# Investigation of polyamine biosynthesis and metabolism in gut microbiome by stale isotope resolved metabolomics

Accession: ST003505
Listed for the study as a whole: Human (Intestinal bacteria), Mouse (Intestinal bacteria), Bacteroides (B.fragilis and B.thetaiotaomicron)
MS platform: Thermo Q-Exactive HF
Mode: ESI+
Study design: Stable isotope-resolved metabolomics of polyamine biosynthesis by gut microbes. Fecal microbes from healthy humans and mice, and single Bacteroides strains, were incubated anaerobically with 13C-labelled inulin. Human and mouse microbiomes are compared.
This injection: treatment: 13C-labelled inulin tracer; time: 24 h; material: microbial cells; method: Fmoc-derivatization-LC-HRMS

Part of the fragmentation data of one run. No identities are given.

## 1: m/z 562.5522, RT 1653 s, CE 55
- 153.1511 [735]
- 153.1748 [838]
- 220.8759 [840]
- 382.8897 [999]
- 405.4125 [891]
- 559.6433 [973]

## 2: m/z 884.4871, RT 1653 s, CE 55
- 104.1181 [726]
- 275.9275 [809]
- 284.9094 [734]
- 295.3460 [757]
- 311.2352 [908]
- 465.4046 [782]
- 499.0546 [789]
- 499.1432 [999]
- 606.8853 [797]
- 765.6256 [827]
- 797.9134 [946]
- 824.9338 [968]

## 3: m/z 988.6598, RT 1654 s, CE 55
- 158.9641 [999]
- 168.8895 [911]
- 171.0291 [870]
- 233.0822 [949]
- 410.1309 [941]
- 443.2736 [886]
- 776.7402 [989]

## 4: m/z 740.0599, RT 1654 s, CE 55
- 57.8939 [698]
- 219.1165 [883]
- 276.1808 [999]
- 524.8906 [809]

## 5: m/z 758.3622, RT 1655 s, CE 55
- 60.0022 [750]
- 208.8883 [786]
- 211.7652 [778]
- 410.7348 [999]
- 481.1412 [972]

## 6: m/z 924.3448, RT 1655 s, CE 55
- 64.9251 [721]
- 184.2041 [917]
- 234.8026 [921]
- 269.7071 [999]
- 539.9797 [922]
- 606.8560 [928]
- 672.4543 [845]

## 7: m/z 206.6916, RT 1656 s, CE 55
- 51.4066 [758]
- 54.6394 [796]
- 61.7815 [781]
- 63.3505 [767]
- 71.5045 [813]
- 85.1194 [830]
- 88.3758 [958]
- 88.6435 [874]
- 91.7114 [815]
- 126.1048 [907]
- 143.3592 [799]
- 172.2929 [999]

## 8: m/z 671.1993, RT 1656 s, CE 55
- 63.6333 [667]
- 66.3243 [646]
- 90.4369 [691]
- 102.3323 [711]
- 117.8154 [754]
- 282.0225 [999]
- 545.1904 [916]
- 600.0774 [951]

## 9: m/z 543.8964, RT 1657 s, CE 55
- 63.6159 [727]
- 92.6018 [783]
- 112.4847 [832]
- 174.4553 [999]
- 261.7701 [987]

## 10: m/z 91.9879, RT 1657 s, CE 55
- 81.6851 [999]

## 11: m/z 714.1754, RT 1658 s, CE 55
- 51.0777 [615]
- 58.0533 [611]
- 247.1597 [753]
- 262.7950 [802]
- 301.1717 [817]
- 331.1390 [848]
- 345.3568 [999]
- 385.4142 [950]

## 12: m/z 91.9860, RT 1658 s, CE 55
- 51.3104 [759]
- 51.9810 [707]
- 56.6577 [987]
- 59.3552 [845]
- 63.1524 [837]
- 63.7614 [863]
- 72.3552 [714]
- 74.0085 [878]
- 79.5233 [999]

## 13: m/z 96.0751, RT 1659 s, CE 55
- 52.8480 [810]
- 55.4796 [688]
- 58.0410 [827]
- 65.4000 [999]

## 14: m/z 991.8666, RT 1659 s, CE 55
- 107.0942 [886]
- 247.8934 [882]
- 276.3109 [820]
- 277.1469 [823]
- 405.8937 [999]
- 579.4485 [923]
- 602.3692 [954]
- 661.6818 [928]

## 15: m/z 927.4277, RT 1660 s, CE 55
- 263.2359 [780]
- 430.7653 [860]
- 600.1370 [921]
- 842.7719 [999]
- 877.8069 [893]

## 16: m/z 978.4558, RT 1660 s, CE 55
- 208.2393 [826]
- 569.9486 [832]
- 612.3240 [898]
- 714.1467 [999]
- 785.0405 [975]
- 915.3254 [909]

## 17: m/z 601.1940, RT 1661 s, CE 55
- 129.0218 [602]
- 184.8324 [824]
- 340.1011 [724]
- 431.8820 [797]
- 446.1904 [999]
- 465.3257 [713]
- 471.0991 [820]
- 483.0804 [825]

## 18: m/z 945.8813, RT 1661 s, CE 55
- 67.4212 [855]
- 86.5732 [957]
- 206.1326 [847]
- 303.8579 [999]
- 360.2228 [942]

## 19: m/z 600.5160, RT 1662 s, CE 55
- 58.0052 [748]
- 92.8832 [829]
- 99.0975 [950]
- 131.0057 [843]
- 324.8416 [912]
- 436.0853 [999]

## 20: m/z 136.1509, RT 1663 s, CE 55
- 59.8131 [926]
- 65.2518 [999]
- 68.3006 [887]
- 71.5793 [864]
- 87.4474 [910]
- 89.7364 [850]
- 108.3065 [948]

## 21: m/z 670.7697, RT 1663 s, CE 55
- 52.0861 [792]
- 52.1286 [787]
- 71.0184 [813]
- 92.6814 [890]
- 95.6530 [873]
- 106.5709 [999]
- 150.0405 [939]
- 168.2775 [870]
- 197.6934 [881]

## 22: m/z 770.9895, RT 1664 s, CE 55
- 66.0430 [747]
- 100.3116 [768]
- 170.5589 [772]
- 177.5621 [939]
- 274.4088 [979]
- 624.1287 [999]

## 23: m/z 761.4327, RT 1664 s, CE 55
- 88.8728 [666]
- 110.1156 [999]
- 331.6691 [900]
- 399.9641 [798]

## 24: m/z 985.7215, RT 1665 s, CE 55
- 243.2309 [896]
- 428.1370 [823]
- 463.9180 [999]
- 559.0452 [854]
- 666.6217 [950]
- 795.6364 [889]

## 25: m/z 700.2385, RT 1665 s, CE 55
- 51.3668 [811]
- 52.5933 [772]
- 61.1017 [904]
- 66.4445 [762]
- 67.5266 [881]
- 69.4535 [755]
- 153.3908 [832]
- 166.7482 [999]

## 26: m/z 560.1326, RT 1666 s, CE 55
- 51.6264 [967]
- 59.0918 [847]
- 68.1117 [875]
- 171.4675 [953]
- 183.7501 [997]
- 211.3821 [900]
- 436.2873 [999]

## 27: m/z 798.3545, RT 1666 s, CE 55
- 111.2192 [814]
- 120.6782 [994]
- 122.2474 [784]
- 486.6969 [908]
- 694.7137 [999]
- 735.6826 [867]

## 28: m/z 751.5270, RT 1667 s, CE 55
- 80.9691 [774]
- 438.8000 [999]
- 533.8186 [913]
- 597.7991 [836]

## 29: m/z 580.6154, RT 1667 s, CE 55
- 70.9236 [649]
- 113.0696 [710]
- 199.2489 [795]
- 486.7750 [999]

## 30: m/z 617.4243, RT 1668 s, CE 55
- 66.0307 [848]
- 310.7826 [940]
- 352.6989 [967]
- 502.4287 [999]

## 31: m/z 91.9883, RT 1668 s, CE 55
- 53.7618 [999]
- 55.8058 [847]
- 88.8168 [932]

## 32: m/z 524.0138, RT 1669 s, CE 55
- 102.0670 [747]
- 108.1147 [799]
- 151.8077 [798]
- 193.1051 [760]
- 203.8090 [774]
- 311.9736 [999]

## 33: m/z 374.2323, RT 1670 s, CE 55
- 51.5975 [784]
- 59.3727 [777]
- 62.8555 [850]
- 83.4017 [999]
- 94.1806 [956]
- 95.2126 [920]
- 105.9712 [795]
- 106.6718 [866]
- 128.5199 [849]
- 144.2259 [861]
- 241.1354 [981]

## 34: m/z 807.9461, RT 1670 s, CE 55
- 68.9512 [752]
- 162.6012 [999]
- 167.4774 [996]
- 251.6989 [873]

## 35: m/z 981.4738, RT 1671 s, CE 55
- 73.9617 [709]
- 155.1516 [738]
- 375.0201 [808]
- 444.1516 [890]
- 500.2853 [999]
- 530.6529 [839]
- 831.2292 [861]

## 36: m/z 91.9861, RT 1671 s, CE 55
- 53.2336 [685]
- 58.0804 [839]
- 70.8430 [999]
- 78.7673 [841]
- 86.6853 [972]
- 86.7223 [847]
- 89.3930 [862]

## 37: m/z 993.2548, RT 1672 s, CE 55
- 70.1541 [737]
- 70.6667 [709]
- 99.3131 [949]
- 104.7607 [727]
- 121.8270 [740]
- 342.2976 [836]
- 364.9831 [856]
- 454.6239 [999]
- 875.1959 [985]

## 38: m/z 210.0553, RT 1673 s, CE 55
- 50.0875 [800]
- 51.7138 [632]
- 52.3118 [661]
- 53.3065 [675]
- 54.1043 [682]
- 59.6725 [999]
- 67.4909 [849]
- 72.6526 [833]
- 72.7762 [824]
- 88.6656 [873]
- 94.1144 [916]
- 120.5341 [831]
- 125.1944 [945]

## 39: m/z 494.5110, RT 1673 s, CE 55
- 73.0654 [817]
- 230.2388 [842]
- 380.9720 [889]
- 397.3401 [931]
- 470.0881 [999]

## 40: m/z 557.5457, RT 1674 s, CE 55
- 50.0619 [689]
- 73.6903 [731]
- 75.1010 [882]
- 85.2010 [973]
- 88.3653 [793]
- 108.8170 [999]
- 117.7275 [832]
- 142.2209 [928]
- 264.2271 [773]

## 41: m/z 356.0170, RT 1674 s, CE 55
- 56.7261 [791]
- 59.5239 [930]
- 70.4913 [799]
- 82.1372 [891]
- 91.6107 [821]
- 104.6812 [909]
- 115.9944 [999]
- 138.4449 [837]

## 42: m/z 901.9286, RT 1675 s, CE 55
- 73.8834 [747]
- 85.8758 [866]
- 187.9672 [903]
- 304.2592 [999]
- 372.1115 [931]
- 391.3809 [879]

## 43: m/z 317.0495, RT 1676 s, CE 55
- 50.8741 [681]
- 55.3020 [633]
- 57.1143 [634]
- 58.3304 [649]
- 59.0065 [722]
- 62.5617 [714]
- 90.6291 [761]
- 91.0731 [815]
- 138.5390 [835]
- 143.9569 [999]
- 157.7338 [908]
- 168.3417 [848]
- 261.4344 [833]

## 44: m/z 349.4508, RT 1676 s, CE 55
- 51.0711 [724]
- 58.8832 [747]
- 82.4799 [999]
- 88.0980 [819]
- 149.3555 [998]
- 154.6430 [863]

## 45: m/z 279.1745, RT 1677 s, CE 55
- 59.3844 [920]
- 88.9687 [999]
- 166.4922 [943]
- 216.4471 [991]

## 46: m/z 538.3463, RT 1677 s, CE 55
- 62.0144 [703]
- 63.0573 [812]
- 75.9697 [784]
- 324.1974 [951]
- 450.3049 [873]
- 472.2405 [999]
- 485.4287 [877]

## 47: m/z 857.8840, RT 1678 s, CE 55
- 88.0959 [767]
- 163.0459 [896]
- 180.0686 [845]
- 420.6592 [870]
- 548.7395 [879]
- 575.3081 [999]
- 720.6878 [957]

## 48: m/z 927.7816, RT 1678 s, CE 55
- 77.1419 [738]
- 81.8031 [834]
- 82.3991 [718]
- 90.8315 [754]
- 103.2637 [721]
- 113.2123 [970]
- 121.5865 [819]
- 166.8902 [793]
- 182.4701 [985]
- 204.5360 [976]
- 243.6851 [877]
- 353.3720 [981]
- 574.2058 [999]

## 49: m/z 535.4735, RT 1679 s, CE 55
- 72.2194 [747]
- 72.9298 [888]
- 84.1595 [828]
- 87.2750 [808]
- 87.8471 [799]
- 109.3692 [794]
- 275.0335 [999]
- 403.9857 [849]

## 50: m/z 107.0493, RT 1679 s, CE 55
- 50.6111 [715]
- 50.9069 [837]
- 51.2273 [771]
- 58.8102 [820]
- 67.0215 [835]
- 71.5848 [999]
- 77.4539 [793]
- 100.7026 [866]

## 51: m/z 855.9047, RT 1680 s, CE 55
- 82.0053 [669]
- 100.0709 [636]
- 105.9062 [600]
- 226.1165 [681]
- 341.2610 [999]
- 370.0549 [683]
